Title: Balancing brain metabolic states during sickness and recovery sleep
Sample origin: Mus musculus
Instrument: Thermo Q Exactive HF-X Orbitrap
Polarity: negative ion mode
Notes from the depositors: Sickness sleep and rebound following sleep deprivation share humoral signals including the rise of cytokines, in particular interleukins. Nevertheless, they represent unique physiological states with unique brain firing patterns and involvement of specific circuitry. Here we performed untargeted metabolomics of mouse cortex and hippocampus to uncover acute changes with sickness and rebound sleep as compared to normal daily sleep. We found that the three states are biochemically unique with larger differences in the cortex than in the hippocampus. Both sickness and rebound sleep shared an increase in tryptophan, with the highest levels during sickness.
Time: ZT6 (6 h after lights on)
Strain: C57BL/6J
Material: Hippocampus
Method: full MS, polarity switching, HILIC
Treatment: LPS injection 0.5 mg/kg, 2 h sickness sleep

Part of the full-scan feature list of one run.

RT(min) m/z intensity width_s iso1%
15.85 339.8753 3.5e5 6 -
15.87 298.9055 1.6e6 18 -
15.87 403.8484 9.9e5 7 -
15.87 467.8218 8.4e5 7 -
15.87 392.8577 8.3e5 7 -
15.87 456.8309 8.1e5 6 -
15.87 482.8124 6.2e5 6 -
15.87 535.7948 6.0e5 6 -
15.87 414.8396 5.9e5 7 -
15.87 500.8231 5.3e5 8 -
15.87 524.8037 5.1e5 6 -
15.87 359.8717 5.1e5 6 -
15.87 546.7858 4.7e5 5 -
15.87 603.7683 4.0e5 6 -
15.87 599.7684 3.9e5 6 -
15.87 592.7770 3.7e5 5 -
15.87 423.8449 3.2e5 7 -
15.87 282.8936 2.8e5 9 -
15.87 656.7505 2.7e5 6 -
15.88 324.8848 2.5e6 17 -
15.88 364.8772 2.1e6 17 -
15.88 430.8490 1.9e6 16 5
15.88 399.8488 1.7e6 8 -
15.88 346.8667 1.5e6 9 -
15.88 320.8854 1.3e6 14 -
15.88 388.8580 1.1e6 9 -
15.88 335.8758 1.0e6 8 -
15.88 531.7949 7.4e5 7 -
15.88 478.8126 6.9e5 8 -
15.88 520.8040 6.7e5 7 -
15.88 366.8628 6.4e5 9 -
15.88 588.7775 4.8e5 7 -
15.88 551.7914 4.1e5 8 -
15.88 610.7587 3.8e5 7 -
15.88 412.8541 3.7e5 7 -
15.88 377.8669 3.3e5 10 -
15.88 716.7233 2.8e5 6 -
15.90 452.8312 1.9e6 10 -
15.90 419.8452 1.5e6 10 -
15.90 470.8416 1.5e6 16 -
15.90 505.8131 1.5e6 10 -
15.90 472.8272 1.4e6 9 -
15.90 611.7780 9.2e5 11 -
15.90 584.7774 7.6e5 7 -
15.90 116.9284 7.4e5 60 -
15.90 637.7598 6.9e5 7 -
15.90 578.7918 5.5e5 10 -
15.90 743.7245 4.2e5 8 -
15.90 657.7559 4.2e5 7 -
15.90 604.7740 3.9e5 7 -
15.90 573.7867 3.5e5 7 -
15.90 194.9058 3.1e5 14 -
15.92 96.9882 2.4e6 5 -
15.92 340.8813 2.2e6 12 -
15.92 558.7955 1.5e6 11 -
15.92 536.8136 1.3e6 15 -
15.92 525.8097 1.2e6 9 -
15.92 664.7606 1.1e6 10 -
15.92 631.7742 7.9e5 9 -
15.92 287.8993 7.8e5 15 -
15.92 342.8953 4.9e5 17 -
15.92 690.7420 4.5e5 7 -
15.92 612.1176 4.2e5 9 -
15.92 627.7876 3.9e5 11 -
15.92 678.0910 3.3e5 8 -
15.92 629.4389 3.3e5 7 -
15.92 386.8593 3.2e5 16 -
15.92 441.8404 3.2e5 8 -
15.92 404.8698 3.0e5 16 -
15.92 706.7516 2.9e5 11 -
15.92 759.7336 2.7e5 8 -
15.94 373.8673 2.9e6 12 5
15.94 426.8493 2.8e6 12 8
15.94 446.8458 2.7e6 12 6
15.94 770.7253 6.6e5 8 -
15.94 532.8138 6.5e5 12 -
15.94 717.7426 5.9e5 9 -
15.94 600.7872 4.9e5 9 -
15.94 684.7567 4.6e5 10 -
15.94 753.4041 3.1e5 9 -
15.94 700.0823 3.0e5 7 -
15.94 427.3510 3.0e5 10 74
15.94 589.7958 2.9e5 9 57
15.94 394.3652 2.8e5 11 65
15.96 691.7610 9.8e5 10 -
15.96 314.8999 4.6e5 10 -
15.96 735.4040 3.1e5 10 -
15.98 393.8635 3.0e6 12 6
15.98 479.8316 2.3e6 11 7
15.98 612.7969 2.0e6 10 11
15.98 506.8320 1.8e6 11 7
15.98 585.7963 1.7e6 10 -
15.98 112.0515 1.6e6 39 -
15.98 638.7788 1.3e6 11 -
15.98 552.8104 1.3e6 10 -
15.98 521.8230 1.2e6 11 -
15.98 312.9142 1.0e6 12 -
15.98 605.7926 9.7e5 10 -
15.98 499.8280 9.6e5 11 -
15.98 632.7934 9.5e5 8 -
15.98 559.8145 9.5e5 9 -
15.98 579.8109 9.2e5 9 -
15.98 718.7621 8.6e5 9 -
15.98 744.7439 7.7e5 9 -
15.98 546.8250 7.5e5 12 -
15.98 824.7266 7.2e5 8 -
15.98 711.7573 6.7e5 11 -
15.98 700.7614 5.7e5 7 -
15.98 665.4403 5.0e5 7 181
15.98 738.7579 4.5e5 9 -
15.98 642.7794 4.5e5 15 -
15.98 797.7261 4.4e5 9 -
15.98 368.3835 4.3e5 10 46
15.98 647.4394 4.2e5 9 -
15.98 234.9172 4.0e5 11 -
15.98 526.8284 3.8e5 9 -
15.98 401.3695 3.8e5 10 -
15.98 736.0833 3.6e5 7 -
15.98 678.7704 3.4e5 9 -
15.98 643.4495 3.2e5 6 -
15.98 630.1182 3.1e5 8 -
15.98 737.7387 3.0e5 11 -
15.98 718.0827 2.9e5 10 -
15.98 791.7400 2.7e5 7 -
15.98 447.3475 2.7e5 10 62
15.98 680.7705 2.6e5 8 -
16.00 367.8819 3.8e6 10 5
16.00 440.8604 2.8e6 12 5
16.00 206.9498 2.3e6 11 -
16.00 658.7758 9.1e5 16 -
16.00 685.7754 6.3e5 9 -
16.00 484.8502 4.6e5 11 -
16.00 453.8501 4.5e5 10 -
16.00 348.3874 3.8e5 11 55
16.00 930.6914 2.7e5 8 -
16.02 140.9781 3.6e6 11 -
16.02 96.9882 3.3e6 9 -
16.02 80.0117 3.0e6 15 -
16.02 272.9217 1.0e6 12 -
16.02 280.9209 7.6e5 21 -
16.03 258.9130 4.6e6 20 -
16.03 157.1233 4.1e6 12 -
16.03 236.9311 2.4e6 23 -
16.03 145.9835 9.6e5 11 -
16.03 202.9525 5.2e5 11 -
16.03 764.7394 4.1e5 10 -
16.03 302.9028 3.7e5 20 -
16.03 699.7475 2.9e5 8 -
16.05 218.9205 3.7e6 18 -
16.05 204.9132 3.3e6 5 -
16.05 487.8187 8.4e5 6 -
16.05 124.0015 7.4e5 17 -
16.05 620.7839 4.3e5 6 -
16.05 666.7621 3.4e5 6 -
16.05 587.7980 3.2e5 6 -
16.05 613.7792 3.1e5 5 -
16.07 138.9414 2.8e6 5 -
16.07 116.9595 2.5e6 5 -
16.07 160.9493 2.3e6 5 -
16.07 408.8548 1.1e6 8 -
16.07 434.8364 9.3e5 7 -
16.07 401.8504 9.2e5 7 -
16.07 375.8688 7.7e5 6 -
16.07 454.8326 6.6e5 7 -
16.07 593.7835 4.5e5 8 -
16.07 646.7655 4.3e5 6 -
16.07 628.7709 4.2e5 6 -
16.07 560.7975 3.6e5 6 -
16.07 513.8002 3.4e5 6 -
16.07 529.8100 3.2e5 6 -
16.07 100.9940 2.8e5 7 -
16.07 461.8372 2.7e5 8 -
16.09 182.9312 2.7e6 5 4
16.09 416.8419 2.5e6 7 -
16.09 350.8700 2.4e6 7 -
16.09 84.0090 1.7e6 55 -
16.09 355.8727 1.1e6 8 -
16.09 456.8344 9.9e5 7 -
16.09 381.8543 6.9e5 6 -
16.09 522.8062 6.2e5 6 -
16.09 495.8057 5.8e5 5 -
16.09 552.7877 4.1e5 6 -
16.09 407.8359 3.9e5 6 -
16.09 468.8048 3.9e5 5 -
16.09 462.8197 3.6e5 5 -
16.09 533.7968 3.3e5 6 -
16.09 480.8144 3.2e5 5 -
16.09 574.7695 3.0e5 5 -
16.09 521.7872 2.9e5 5 -
16.11 244.9057 4.6e6 7 2
16.11 310.8776 3.0e6 8 -
16.11 380.8512 7.2e5 7 -
16.11 446.8231 6.1e5 6 -
16.11 442.8234 5.5e5 5 -
16.11 409.8375 4.9e5 6 -
16.11 486.8157 4.1e5 7 -
16.11 363.8596 3.7e5 5 -
16.11 424.8289 3.7e5 5 -
16.11 288.8956 3.3e5 7 -
16.13 178.9339 3.1e6 8 -
16.13 366.8439 1.3e6 6 -
16.13 432.8157 1.2e6 6 -
16.13 118.9575 8.2e5 5 -
16.13 93.0013 8.1e5 50 -
16.13 340.8586 6.8e5 7 -
16.13 472.8082 5.6e5 6 -
16.13 174.9511 5.1e5 19 -
16.13 462.7972 5.0e5 6 -
16.13 314.8797 4.5e5 7 -
16.13 502.7894 2.9e5 5 -
16.15 72.9697 2.8e6 5 -
16.15 326.8514 2.2e6 6 -
16.15 274.8871 1.6e6 8 -
16.15 448.7898 9.7e5 5 -
16.15 396.8251 5.9e5 5 -
16.15 488.7824 4.3e5 5 -
16.15 262.8778 3.9e5 7 -
16.15 478.7711 3.8e5 5 -
16.15 504.7566 2.7e5 5 -
16.17 157.1233 4.2e6 7 -
16.17 78.9590 3.5e6 5 -
16.17 260.8796 3.2e6 7 -
16.17 198.9052 2.9e6 3 -
16.17 234.8945 2.0e6 9 -
16.17 162.9475 1.9e6 5 -
16.17 342.8253 1.9e6 6 -
16.17 200.9418 1.1e6 9 -
16.17 382.8180 9.5e5 6 -
16.17 464.7636 7.4e5 6 -
16.17 356.8327 6.0e5 7 -
16.17 296.8948 5.8e5 9 -
16.17 140.9396 5.0e5 9 -
16.17 304.8694 4.2e5 7 -
16.17 244.9317 3.9e5 10 -
16.17 410.8585 2.8e5 8 -
16.18 138.0196 3.5e6 45 -
16.18 290.8610 1.6e6 8 -
16.18 398.7918 1.0e6 7 -
16.18 480.7377 8.1e5 6 -
16.18 412.7992 5.6e5 6 -
16.18 252.9050 4.3e5 9 -
16.18 494.7452 4.2e5 5 -
16.18 161.9574 4.2e5 9 -
16.18 344.8234 3.9e5 6 -
16.18 334.8508 3.9e5 8 -
16.18 400.7899 3.6e5 5 -
16.18 532.7007 3.0e5 5 -
16.18 520.7304 2.9e5 5 -
16.20 276.8535 3.5e6 9 -
16.20 73.0294 1.8e6 10 -
16.20 320.8433 9.3e5 9 -
16.20 194.9079 7.6e5 9 -
16.20 372.8066 6.8e5 7 -
16.20 428.7730 5.9e5 9 -
16.20 282.8876 3.6e5 7 -
16.20 420.7997 3.3e5 7 -
16.20 458.7556 2.7e5 7 -
16.22 358.7994 2.3e6 8 3
16.22 414.7659 1.0e6 9 -
16.22 496.7117 9.5e5 8 -
16.22 278.8517 7.3e5 9 -
16.22 174.9760 5.8e5 7 -
16.22 510.7187 4.7e5 8 -
16.22 416.7639 4.2e5 9 -
16.22 498.7097 3.8e5 8 -
16.22 552.6785 3.5e5 7 -
16.22 548.6747 3.4e5 8 -
16.24 101.0607 4.0e6 16 -
16.24 214.9107 1.6e6 7 -
16.24 596.6680 2.7e5 8 -
16.26 94.9903 4.2e6 6 2
16.26 157.1233 4.1e6 8 -
16.26 73.0294 1.8e6 8 -
16.26 314.8671 3.8e5 21 -
16.26 214.9167 3.6e5 19 -
16.26 160.9525 3.2e5 15 -
16.28 78.9590 4.6e6 9 -
16.28 430.7397 2.3e6 11 -
16.28 298.8615 1.6e6 11 -
16.28 74.9678 7.2e5 13 -
16.28 254.8717 7.0e5 12 -
16.28 252.8665 6.6e5 20 -
16.28 210.8819 6.3e5 11 -
16.28 97.9837 5.2e5 15 -
16.28 172.9259 5.1e5 12 -
16.28 240.8574 4.7e5 11 -
16.28 268.8790 4.1e5 19 -
16.28 568.6529 3.8e5 10 -
16.28 242.8949 3.7e5 10 -
16.28 412.8251 3.6e5 18 -
16.28 352.8229 3.5e5 18 -
16.28 360.8620 3.5e5 12 -
16.28 446.7450 3.2e5 15 -
16.28 476.7277 3.1e5 10 -
16.28 614.6404 2.7e5 10 -
16.30 336.8175 4.4e6 12 3
16.30 260.9056 3.9e6 13 4
16.30 306.8349 2.8e6 18 -
16.30 312.8689 2.4e6 19 -
16.30 214.9107 2.3e6 14 -
16.30 112.0516 1.9e6 35 -
16.30 388.7806 1.8e6 18 -
16.30 216.9157 1.8e6 13 -
16.30 350.8246 1.7e6 19 -
16.30 512.6855 1.7e6 10 7
16.30 177.9313 1.6e6 12 -
16.30 436.7737 1.2e6 12 -
16.30 119.0015 8.8e5 15 -
16.30 444.7471 8.7e5 16 -
16.30 398.8177 7.2e5 12 -
16.30 450.7812 6.4e5 18 -
16.30 474.7297 6.3e5 10 -
16.30 438.7716 5.7e5 10 -
16.30 612.6424 5.6e5 8 -
16.30 564.6489 5.3e5 15 -
16.30 390.7787 5.1e5 17 -
16.30 300.8596 4.5e5 10 -
16.30 362.8015 4.5e5 16 -
16.30 664.6056 3.6e5 13 29
16.30 566.6470 3.4e5 13 -
16.30 218.9139 2.9e5 12 -
16.30 498.7743 2.7e5 7 -
16.32 432.7377 9.3e5 11 -
16.32 526.6929 7.5e5 16 -
16.32 536.7302 3.7e5 10 -
16.32 650.5986 3.5e5 10 -
16.33 488.7369 5.4e5 17 -
16.33 183.9652 4.3e5 16 -
16.33 116.9696 3.8e5 15 -
16.33 160.9654 3.3e5 10 -
16.35 174.9748 6.8e5 8 -
16.35 626.6496 3.3e5 15 35
16.35 528.6907 3.0e5 17 -
16.37 78.9590 4.4e6 10 -
16.37 174.9520 6.5e5 20 -
16.37 308.8330 5.6e5 18 -
16.37 213.9160 3.1e5 23 -
16.39 94.9903 3.9e6 24 -
16.39 93.0345 3.6e6 6 -
16.43 94.9806 4.5e6 8 -
16.45 464.7402 3.2e5 10 -
16.45 395.7841 3.1e5 8 -
16.45 465.7395 3.0e5 8 32
16.45 640.6571 2.8e5 10 -
16.47 502.7443 1.4e6 9 18
16.47 540.7003 7.3e5 9 38
16.47 102.0560 6.1e5 162 -
16.47 387.7973 3.7e5 7 -
16.48 157.1233 4.1e6 11 12
16.48 716.6650 5.0e5 7 -
16.48 483.7663 4.5e5 8 -
16.48 484.7656 3.0e5 7 -
16.48 590.7266 2.9e5 7 -
16.50 464.7882 2.7e6 9 10
16.50 678.7091 6.8e5 7 -
16.50 486.7704 5.6e5 8 -
16.52 426.8323 2.1e6 11 4
16.52 174.9372 9.5e5 15 -
16.52 456.8018 2.9e5 8 47
16.52 156.9419 2.8e5 8 -
16.52 174.9639 2.8e5 9 -
16.54 115.0764 4.6e6 5 -
16.54 101.0607 4.1e6 20 -
16.54 78.9590 4.0e6 5 -
16.54 143.1076 3.2e6 53 -
16.54 219.1754 3.2e6 48 -
16.54 87.0451 3.2e6 59 -
16.54 602.7969 1.3e6 9 7
16.54 640.7529 8.8e5 9 -
16.54 448.8144 7.8e5 10 -
16.54 662.7355 3.8e5 7 -
16.54 296.8947 2.6e5 10 -
16.56 157.1233 4.3e6 5 12
16.56 93.0345 3.9e6 16 -
16.56 121.0294 3.8e6 30 -
16.56 388.8766 2.7e6 21 3
16.56 129.0920 2.3e6 7 -
16.56 176.9607 1.7e6 16 -
16.56 166.9936 1.3e6 72 -
16.56 624.7789 5.8e5 8 -
16.56 778.7619 3.5e5 10 -
16.58 128.0352 4.0e6 44 -
16.58 410.8584 1.1e6 18 -
16.62 121.0294 4.0e6 8 -
16.62 219.1753 3.1e6 7 -
16.64 138.0196 3.6e6 8 -
16.64 564.8407 2.0e6 30 5
16.64 740.8059 4.2e5 30 -
16.65 171.1391 1.6e6 5 -
16.65 174.9379 1.0e6 21 -
16.65 134.0471 9.1e5 53 -
16.65 176.9358 4.1e5 148 -
16.67 94.9806 4.4e6 12 -
16.67 174.9521 1.3e6 29 -
16.67 214.9366 1.0e6 48 -
16.67 586.8228 8.3e5 29 -
16.67 762.7885 2.9e5 24 -
16.67 732.8186 2.7e5 20 -
16.69 78.9590 3.9e6 14 -
16.69 143.1076 3.4e6 24 -
